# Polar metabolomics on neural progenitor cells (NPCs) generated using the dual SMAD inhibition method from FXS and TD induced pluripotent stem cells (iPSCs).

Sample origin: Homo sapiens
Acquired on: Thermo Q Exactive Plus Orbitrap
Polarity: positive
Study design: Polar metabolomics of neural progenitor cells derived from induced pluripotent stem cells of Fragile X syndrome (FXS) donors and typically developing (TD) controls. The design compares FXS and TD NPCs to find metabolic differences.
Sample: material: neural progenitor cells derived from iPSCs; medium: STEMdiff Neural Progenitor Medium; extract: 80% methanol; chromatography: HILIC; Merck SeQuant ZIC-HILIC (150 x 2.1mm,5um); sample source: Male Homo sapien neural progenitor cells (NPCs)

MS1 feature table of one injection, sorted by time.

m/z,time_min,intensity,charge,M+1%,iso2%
179.129,11.74,1.3e5,-,-,-
171.138,11.74,3.9e4,-,-,-
236.149,11.74,3.9e4,-,-,-
228.196,11.74,3.7e4,-,-,-
357.249,11.76,2.0e5,1,21,-
205.004,11.76,6.8e4,-,-,-
406.145,11.76,6.2e4,-,-,-
379.916,11.76,4.8e4,-,-,-
284.295,11.76,3.1e4,-,-,-
300.891,11.78,1.1e5,-,-,-
137.984,11.78,3.8e4,-,-,-
166.123,11.78,3.7e4,-,-,-
189.135,11.81,2.2e5,-,-,-
242.999,11.81,7.1e4,-,-,-
158.922,11.81,6.0e4,-,-,-
271.227,11.81,5.6e4,-,-,-
168.102,11.81,5.0e4,-,-,-
226.123,11.81,4.9e4,-,-,-
165.071,11.81,4.5e4,-,-,-
178.097,11.81,4.4e4,-,-,-
130.123,11.81,4.3e4,-,-,-
169.086,11.81,4.2e4,-,-,-
184.133,11.81,3.9e4,-,-,-
302.196,11.81,3.7e4,-,-,-
272.020,11.83,6.0e4,-,-,-
392.129,11.83,4.5e4,-,-,-
159.100,11.83,3.5e4,-,-,-
250.038,11.86,3.4e5,-,-,-
281.939,11.86,5.5e4,-,-,-
197.017,11.86,4.2e4,-,-,-
219.983,11.86,4.2e4,-,-,-
83.050,11.86,3.8e4,-,-,-
405.009,11.88,2.2e5,-,-,-
586.994,11.88,6.5e4,-,-,-
142.098,11.88,3.7e4,-,-,-
141.077,11.88,3.4e4,-,-,-
523.998,11.90,4.2e5,1,11,-
598.068,11.90,1.1e5,-,-,-
603.024,11.90,1.0e5,-,-,-
545.982,11.90,1.0e5,-,-,-
422.036,11.90,9.3e4,-,-,-
625.006,11.90,7.0e4,-,-,-
120.089,11.90,5.0e4,-,-,-
232.169,11.90,4.8e4,-,-,-
96.958,11.90,4.5e4,-,-,-
150.066,11.90,4.3e4,-,-,-
388.181,11.90,4.0e4,-,-,-
115.054,11.93,4.5e4,-,-,-
222.149,11.93,4.2e4,-,-,-
111.075,11.93,3.8e4,-,-,-
254.175,11.93,3.6e4,-,-,-
186.008,11.93,3.5e4,-,-,-
171.157,11.93,3.5e4,-,-,-
161.128,11.95,1.5e5,-,-,-
563.978,11.95,8.8e4,-,-,-
121.101,11.95,3.8e4,-,-,-
269.247,11.95,3.7e4,-,-,-
152.057,11.95,3.6e4,-,-,-
200.165,11.98,4.8e4,-,-,-
115.076,11.98,3.8e4,-,-,-
182.009,11.98,3.7e4,-,-,-
221.017,12.00,8.0e4,-,-,-
194.154,12.00,4.1e4,-,-,-
207.138,12.02,4.2e4,-,-,-
125.096,12.02,4.2e4,-,-,-
243.158,12.05,2.0e5,2,25,-
186.912,12.05,6.8e4,-,-,-
109.065,12.05,4.2e4,-,-,-
142.052,12.05,3.6e4,-,-,-
99.044,12.07,4.0e4,-,-,-
96.081,12.10,5.1e5,-,-,-
250.051,12.10,7.7e4,-,-,-
107.086,12.10,5.6e4,-,-,-
186.149,12.10,5.5e4,-,-,-
142.061,12.10,4.5e4,-,-,-
176.093,12.10,4.5e4,-,-,-
106.087,12.10,4.4e4,-,-,-
278.211,12.10,4.4e4,-,-,-
85.040,12.10,3.9e4,-,-,-
136.950,12.10,3.6e4,-,-,-
220.925,12.12,2.3e5,-,-,-
303.921,12.12,7.5e4,-,-,-
273.189,12.12,5.5e4,-,-,-
201.123,12.12,4.9e4,-,-,-
340.884,12.12,4.8e4,-,-,-
130.123,12.12,4.5e4,-,-,-
169.086,12.12,4.2e4,-,-,-
157.170,12.14,1.3e5,-,-,-
242.907,12.14,7.0e4,-,-,-
255.159,12.14,4.0e4,-,-,-
181.097,12.14,4.0e4,-,-,-
286.958,12.17,4.9e4,-,-,-
197.154,12.17,4.9e4,-,-,-
257.153,12.17,4.5e4,-,-,-
164.930,12.19,2.8e5,-,-,-
137.065,12.19,1.6e5,-,-,-
144.927,12.19,1.1e5,-,-,-
186.944,12.19,9.0e4,-,-,-
180.904,12.19,6.2e4,-,-,-
247.140,12.19,4.6e4,-,-,-
241.180,12.19,4.3e4,-,-,-
142.142,12.19,3.8e4,-,-,-
201.973,12.22,1.9e5,-,-,-
122.007,12.22,1.5e5,-,-,-
222.920,12.22,7.5e4,-,-,-
181.031,12.22,6.0e4,-,-,-
219.983,12.22,5.7e4,-,-,-
302.966,12.22,3.8e4,-,-,-
223.955,12.24,1.3e5,-,-,-
100.025,12.24,5.7e4,-,-,-
143.049,12.24,5.6e4,-,-,-
141.091,12.24,5.4e4,-,-,-
99.067,12.24,3.8e4,-,-,-
128.954,12.26,4.1e5,-,-,-
117.066,12.26,8.1e4,-,-,-
217.950,12.26,7.6e4,-,-,-
127.123,12.26,4.7e4,-,-,-
96.958,12.26,4.3e4,-,-,-
275.208,12.26,4.1e4,-,-,-
226.180,12.26,3.9e4,-,-,-
120.973,12.29,9.3e4,-,-,-
167.082,12.29,9.0e4,-,-,-
126.128,12.29,5.7e4,-,-,-
400.244,12.29,4.2e4,-,-,-
137.065,12.31,3.2e5,-,-,-
369.150,12.31,1.0e5,-,-,-
137.054,12.31,8.7e4,-,-,-
127.076,12.31,4.7e4,-,-,-
124.052,12.31,4.2e4,-,-,-
269.247,12.31,3.9e4,-,-,-
137.086,12.34,1.0e5,-,-,-
365.105,12.34,7.0e4,-,-,-
213.185,12.34,5.2e4,-,-,-
198.001,12.34,5.1e4,-,-,-
135.081,12.34,5.0e4,-,-,-
199.132,12.34,4.7e4,-,-,-
185.154,12.34,4.4e4,-,-,-
347.142,12.36,4.2e5,1,14,-
233.149,12.36,3.7e5,-,-,-
487.213,12.36,1.5e5,-,-,-
215.139,12.36,8.0e4,-,-,-
216.123,12.36,7.1e4,-,-,-
133.076,12.36,4.9e4,-,-,-
90.092,12.38,5.7e5,-,-,-
138.068,12.38,3.2e5,-,-,-
94.066,12.38,2.0e5,-,-,-
203.223,12.38,7.1e4,-,-,-
186.112,12.38,6.4e4,-,-,-
273.142,12.38,6.2e4,-,-,-
188.128,12.38,5.4e4,-,-,-
369.124,12.38,5.4e4,-,-,-
204.008,12.38,5.3e4,-,-,-
153.066,12.38,4.6e4,-,-,-
136.294,12.38,4.4e4,-,-,-
129.070,12.38,4.3e4,-,-,-
83.050,12.38,4.2e4,-,-,-
165.071,12.38,3.5e4,-,-,-
198.112,12.41,1.0e5,-,-,-
186.124,12.41,8.1e4,-,-,-
147.169,12.41,6.1e4,-,-,-
218.139,12.41,4.6e4,-,-,-
297.242,12.41,4.5e4,-,-,-
243.178,12.41,3.2e4,-,-,-
137.075,12.43,2.6e5,-,-,-
234.134,12.43,1.4e5,-,-,-
280.984,12.43,7.9e4,-,-,-
238.180,12.43,5.2e4,-,-,-
93.057,12.43,5.1e4,-,-,-
251.185,12.43,5.1e4,-,-,-
137.122,12.43,4.9e4,-,-,-
121.076,12.43,4.9e4,-,-,-
200.128,12.43,4.5e4,-,-,-
137.060,12.45,8.2e4,-,-,-
197.017,12.45,5.7e4,-,-,-
85.040,12.45,4.4e4,-,-,-
201.123,12.45,4.3e4,-,-,-
228.196,12.45,4.2e4,-,-,-
96.081,12.48,5.2e5,-,-,-
94.046,12.48,8.7e4,-,-,-
142.061,12.48,6.2e4,-,-,-
119.040,12.48,3.6e4,-,-,-
138.068,12.50,2.9e5,-,-,-
139.078,12.50,1.1e5,-,-,-
253.164,12.50,8.6e4,-,-,-
464.019,12.50,7.6e4,-,-,-
138.091,12.50,5.1e4,-,-,-
183.149,12.50,5.0e4,-,-,-
186.008,12.50,5.0e4,-,-,-
178.097,12.50,4.6e4,-,-,-
99.067,12.50,3.6e4,-,-,-
366.040,12.53,5.7e5,-,-,-
407.055,12.53,1.8e5,-,-,-
388.022,12.53,1.4e5,-,-,-
382.015,12.53,1.0e5,-,-,-
464.004,12.53,9.0e4,-,-,-
709.091,12.53,7.0e4,-,-,-
209.075,12.53,6.2e4,-,-,-
197.128,12.53,5.7e4,-,-,-
197.154,12.53,5.4e4,-,-,-
124.053,12.53,4.6e4,-,-,-
284.295,12.53,4.2e4,-,-,-
181.086,12.53,3.7e4,-,-,-
442.023,12.55,1.2e5,-,-,-
147.119,12.55,6.4e4,-,-,-
232.169,12.55,4.8e4,-,-,-
174.131,12.55,3.9e4,-,-,-
212.055,12.57,4.2e5,-,-,-
286.056,12.60,7.1e5,1,14,-
194.045,12.60,5.1e5,-,-,-
258.061,12.60,4.9e5,1,11,-
191.103,12.60,4.9e5,-,-,-
129.102,12.60,4.8e5,1,10,-
687.111,12.60,3.8e5,1,32,-
385.072,12.60,3.4e5,1,30,-
73.903,12.60,1.7e5,-,-,-
425.140,12.60,1.7e5,-,-,-
555.147,12.60,1.6e5,-,-,-
240.050,12.60,1.4e5,-,-,-
400.054,12.60,1.1e5,-,-,-
492.182,12.60,1.1e5,-,-,-
222.040,12.60,9.6e4,-,-,-
660.173,12.60,8.4e4,-,-,-
421.181,12.60,8.0e4,-,-,-
181.122,12.60,7.4e4,-,-,-
410.176,12.60,7.2e4,-,-,-
80.519,12.60,7.2e4,-,-,-
187.108,12.60,7.1e4,-,-,-
353.119,12.60,7.0e4,-,-,-
409.145,12.60,6.8e4,-,-,-
422.036,12.60,6.7e4,-,-,-
176.034,12.60,6.5e4,-,-,-
225.196,12.60,5.6e4,-,-,-
236.149,12.60,5.4e4,-,-,-
141.091,12.60,5.2e4,-,-,-
171.139,12.60,5.0e4,-,-,-
681.097,12.62,1.1e5,-,-,-
401.050,12.62,8.9e4,-,-,-
395.166,12.62,7.2e4,-,-,-
383.129,12.62,7.2e4,-,-,-
106.087,12.62,5.9e4,-,-,-
284.961,12.62,5.6e4,-,-,-
169.122,12.62,5.3e4,-,-,-
114.128,12.62,5.0e4,-,-,-
213.094,12.62,5.0e4,-,-,-
207.138,12.62,4.9e4,-,-,-
87.092,12.64,6.4e5,-,-,-
156.150,12.64,5.9e4,-,-,-
82.066,12.64,5.5e4,-,-,-
201.123,12.64,5.0e4,-,-,-
173.128,12.67,1.7e5,-,-,-
148.110,12.67,1.3e5,-,-,-
490.152,12.67,7.8e4,-,-,-
257.153,12.67,6.9e4,-,-,-
150.066,12.67,6.2e4,-,-,-
81.070,12.67,6.1e4,-,-,-
197.117,12.67,4.9e4,-,-,-
178.097,12.67,3.8e4,-,-,-
367.044,12.69,7.5e4,-,-,-
208.170,12.69,5.8e4,-,-,-
105.070,12.69,5.4e4,-,-,-
212.085,12.69,4.7e4,-,-,-
223.154,12.69,4.1e4,-,-,-
182.093,12.69,4.1e4,-,-,-
210.109,12.72,1.3e5,-,-,-
358.200,12.72,1.0e5,-,-,-
187.097,12.72,4.2e4,-,-,-
251.135,12.74,8.7e4,-,-,-
249.067,12.74,5.9e4,-,-,-
289.041,12.74,5.9e4,-,-,-
212.106,12.74,5.5e4,-,-,-
101.035,12.74,5.1e4,-,-,-
85.040,12.74,4.7e4,-,-,-
127.050,12.74,4.3e4,-,-,-
171.157,12.74,4.3e4,-,-,-
198.124,12.74,3.7e4,-,-,-
169.095,12.76,3.1e5,-,-,-
191.077,12.79,2.9e5,-,-,-
209.075,12.79,1.4e5,-,-,-
231.069,12.79,8.0e4,-,-,-
262.907,12.79,7.4e4,-,-,-
109.065,12.79,4.8e4,-,-,-
96.958,12.79,3.7e4,-,-,-
183.149,12.79,3.6e4,-,-,-
267.059,12.81,8.2e4,-,-,-
190.050,12.81,5.0e4,-,-,-
196.126,12.81,4.1e4,-,-,-
137.984,12.81,4.0e4,-,-,-
300.984,12.84,4.5e4,-,-,-
204.007,12.84,4.3e4,-,-,-
243.178,12.84,3.8e4,-,-,-
143.048,12.86,5.0e4,-,-,-
205.004,12.86,4.4e4,-,-,-
211.169,12.86,4.2e4,-,-,-
129.070,12.86,3.5e4,-,-,-
219.186,12.86,3.4e4,-,-,-
124.112,12.88,4.8e4,-,-,-
140.071,12.88,4.6e4,-,-,-
97.085,12.88,4.0e4,-,-,-
362.985,12.88,3.9e4,-,-,-
158.922,12.88,3.8e4,-,-,-
123.117,12.88,3.3e4,-,-,-
242.907,12.91,5.8e4,-,-,-
136.950,12.91,3.0e4,-,-,-
175.111,12.93,2.6e5,-,-,-
176.143,12.93,5.4e4,-,-,-
180.904,12.93,4.3e4,-,-,-
125.060,12.93,4.3e4,-,-,-
255.232,12.93,3.7e4,-,-,-
183.975,12.93,3.4e4,-,-,-
215.154,12.95,8.4e4,-,-,-
714.809,12.95,6.8e4,-,-,-
217.950,12.95,5.3e4,-,-,-
119.040,12.95,4.5e4,-,-,-
127.123,12.95,4.5e4,-,-,-
152.107,12.95,4.2e4,-,-,-
115.054,12.95,3.8e4,-,-,-
227.200,12.98,6.4e4,-,-,-
188.129,12.98,5.6e4,-,-,-
115.050,12.98,5.3e4,-,-,-
121.076,12.98,5.3e4,-,-,-
188.092,12.98,5.3e4,-,-,-
169.086,12.98,5.0e4,-,-,-
199.133,12.98,4.5e4,-,-,-
135.067,12.98,4.3e4,-,-,-
164.107,12.98,4.2e4,-,-,-
198.149,12.98,3.1e4,-,-,-
122.060,13.00,4.9e4,-,-,-
166.123,13.00,4.7e4,-,-,-
153.066,13.00,4.1e4,-,-,-
173.998,13.03,6.5e4,-,-,-
160.181,13.03,5.5e4,-,-,-
255.159,13.03,5.4e4,-,-,-
186.008,13.03,5.1e4,-,-,-
83.050,13.03,4.5e4,-,-,-
182.092,13.03,4.1e4,-,-,-
192.102,13.03,4.0e4,-,-,-
251.185,13.05,6.2e4,-,-,-
196.118,13.05,5.0e4,-,-,-
167.118,13.05,4.4e4,-,-,-
223.173,13.07,6.0e4,-,-,-
253.096,13.07,6.0e4,-,-,-
175.143,13.10,1.5e5,-,-,-
175.098,13.10,1.4e5,-,-,-
114.103,13.10,8.5e4,-,-,-
175.193,13.10,8.5e4,-,-,-
295.065,13.10,7.7e4,-,-,-
308.218,13.10,5.8e4,-,-,-
373.055,13.10,5.5e4,-,-,-
176.093,13.10,4.2e4,-,-,-
159.109,13.10,3.9e4,-,-,-
165.070,13.10,3.8e4,-,-,-
87.092,13.12,5.9e5,-,-,-
130.098,13.12,5.7e5,-,-,-
371.212,13.12,2.2e5,-,-,-
179.090,13.12,1.5e5,-,-,-
157.108,13.12,1.3e5,-,-,-
317.047,13.12,9.4e4,-,-,-
159.100,13.12,4.9e4,-,-,-
171.157,13.12,4.3e4,-,-,-
219.083,13.14,4.6e5,-,-,-
386.206,13.14,3.2e5,1,20,-
213.075,13.14,1.6e5,-,-,-
259.075,13.14,6.4e4,-,-,-
448.290,13.14,5.6e4,-,-,-
131.129,13.14,5.2e4,-,-,-
113.060,13.14,5.2e4,-,-,-
194.154,13.14,5.1e4,-,-,-
339.029,13.14,5.1e4,-,-,-
371.200,13.14,4.9e4,-,-,-
139.098,13.14,4.5e4,-,-,-
238.115,13.17,3.2e5,-,-,-
349.230,13.17,2.3e5,-,-,-
254.092,13.17,9.0e4,-,-,-
235.057,13.17,8.2e4,-,-,-
241.065,13.17,6.2e4,-,-,-
120.056,13.17,5.1e4,-,-,-
106.087,13.17,5.1e4,-,-,-
137.025,13.17,3.5e4,-,-,-
201.135,13.19,9.6e4,-,-,-
175.044,13.19,9.0e4,-,-,-
339.041,13.19,6.4e4,-,-,-
150.103,13.19,5.1e4,-,-,-
186.008,13.19,5.0e4,-,-,-
395.037,13.19,4.4e4,-,-,-
87.092,13.22,6.7e5,-,-,-
175.125,13.22,5.8e5,-,-,-
237.081,13.22,1.8e5,-,-,-
317.060,13.22,1.6e5,-,-,-
70.066,13.22,1.1e5,-,-,-
124.052,13.22,6.5e4,-,-,-
101.035,13.22,5.5e4,-,-,-
211.169,13.22,5.4e4,-,-,-
140.071,13.22,4.9e4,-,-,-
153.066,13.22,4.2e4,-,-,-
175.111,13.24,6.6e5,-,-,-
175.134,13.24,1.2e5,-,-,-
295.078,13.24,1.1e5,-,-,-
115.050,13.24,5.0e4,-,-,-
391.053,13.24,4.7e4,-,-,-
196.126,13.24,4.6e4,-,-,-
